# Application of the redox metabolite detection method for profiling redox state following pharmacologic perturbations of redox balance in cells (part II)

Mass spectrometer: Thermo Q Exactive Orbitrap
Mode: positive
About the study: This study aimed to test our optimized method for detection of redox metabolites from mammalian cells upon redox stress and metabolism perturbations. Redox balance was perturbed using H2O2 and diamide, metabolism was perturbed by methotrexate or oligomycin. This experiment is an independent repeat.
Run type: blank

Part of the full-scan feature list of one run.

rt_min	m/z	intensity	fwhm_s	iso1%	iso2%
13.29	146.157	1.8e4	9	-	-
13.32	664.458	4.2e4	28	-	-
13.32	244.902	3.8e4	116	-	-
13.32	101.060	3.4e4	88	-	-
13.32	482.404	3.0e4	13	-	-
13.32	224.164	2.9e4	42	-	-
13.32	204.087	2.9e4	22	-	-
13.32	285.182	2.9e4	26	-	-
13.32	218.955	2.8e4	28	-	-
13.32	353.120	2.4e4	11	-	-
13.32	444.331	2.3e4	11	-	-
13.32	126.091	2.1e4	13	-	-
13.36	576.409	3.5e4	70	-	-
13.36	488.357	3.4e4	39	-	-
13.36	438.378	2.9e4	28	-	-
13.36	274.943	2.4e4	18	-	-
13.36	182.190	1.8e4	11	-	-
13.40	357.282	3.0e4	46	-	-
13.40	115.964	2.8e4	42	-	-
13.40	256.175	2.8e4	48	-	-
13.40	166.975	2.0e4	11	-	-
13.43	144.065	2.9e4	22	-	-
13.43	204.226	2.8e4	18	-	-
13.43	136.076	2.7e4	28	-	-
13.43	237.987	1.9e4	9	-	-
13.47	230.174	3.6e4	96	-	-
13.47	157.133	3.3e4	13	-	-
13.47	212.938	2.4e4	11	-	-
13.51	261.120	4.2e4	44	-	-
13.51	225.196	4.0e4	64	-	-
13.51	193.158	3.4e4	28	-	-
13.51	275.090	3.3e4	13	-	-
13.51	157.122	2.9e4	11	-	-
13.51	127.112	2.5e4	11	-	-
13.51	111.055	2.5e4	11	-	-
13.51	304.936	2.2e4	20	-	-
13.54	365.206	3.5e4	155	-	-
13.54	185.117	3.2e4	35	-	-
13.54	620.434	3.0e4	46	-	-
13.54	194.154	3.0e4	42	-	-
